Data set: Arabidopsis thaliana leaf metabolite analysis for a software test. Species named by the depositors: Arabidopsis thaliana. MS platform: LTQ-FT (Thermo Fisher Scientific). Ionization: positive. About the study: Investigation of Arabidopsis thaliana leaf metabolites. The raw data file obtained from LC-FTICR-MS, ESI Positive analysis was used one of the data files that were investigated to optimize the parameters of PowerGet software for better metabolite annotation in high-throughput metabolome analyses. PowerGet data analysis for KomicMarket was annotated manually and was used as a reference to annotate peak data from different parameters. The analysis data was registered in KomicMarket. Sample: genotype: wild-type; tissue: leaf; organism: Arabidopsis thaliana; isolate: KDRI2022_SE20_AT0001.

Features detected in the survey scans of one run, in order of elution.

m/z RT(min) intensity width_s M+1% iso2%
258.488 42.36 5.4e4 15 - -
937.496 42.36 2.2e4 17 - -
937.522 42.39 9.5e4 19 56 -
387.742 42.39 8.3e4 19 30 -
258.492 42.39 7.9e4 15 - -
775.380 42.39 6.3e4 15 - -
775.369 42.39 3.5e4 15 - -
264.169 42.39 2.6e4 30 - -
778.458 42.43 5.0e4 19 - -
1069.748 42.43 4.8e4 19 - -
775.522 42.43 3.8e4 24 52 -
827.530 42.43 2.0e4 22 - -
387.747 42.43 2.0e4 17 - -
793.391 42.43 1.9e4 22 - -
775.582 42.43 1.3e4 15 - -
396.242 42.47 8.8e4 13 24 -
396.735 42.47 2.7e4 19 - -
798.473 42.50 3.4e4 19 - -
1384.745 42.50 2.7e4 11 - -
399.229 42.50 2.3e4 19 - -
812.520 42.54 5.8e4 11 - -
271.188 42.54 1.3e4 25 - -
1032.616 42.58 6.1e4 9 59 -
839.486 42.58 3.1e4 17 - -
803.479 42.58 2.6e4 13 - -
821.489 42.58 2.0e4 15 - -
813.443 42.58 2.0e4 15 - -
842.510 42.61 9.5e4 10 - -
821.507 42.61 8.2e4 17 47 -
842.477 42.61 5.3e4 10 - -
825.501 42.61 4.7e4 8 - -
266.233 42.61 3.3e4 13 - -
379.039 42.61 2.3e4 17 - -
843.436 42.61 2.3e4 14 48 -
378.025 42.61 1.5e4 44 - -
705.423 42.64 7.8e4 17 56 -
843.471 42.64 5.2e4 17 45 -
691.406 42.64 3.5e4 10 - -
898.482 42.64 2.8e4 12 - -
419.268 42.64 2.0e4 12 - -
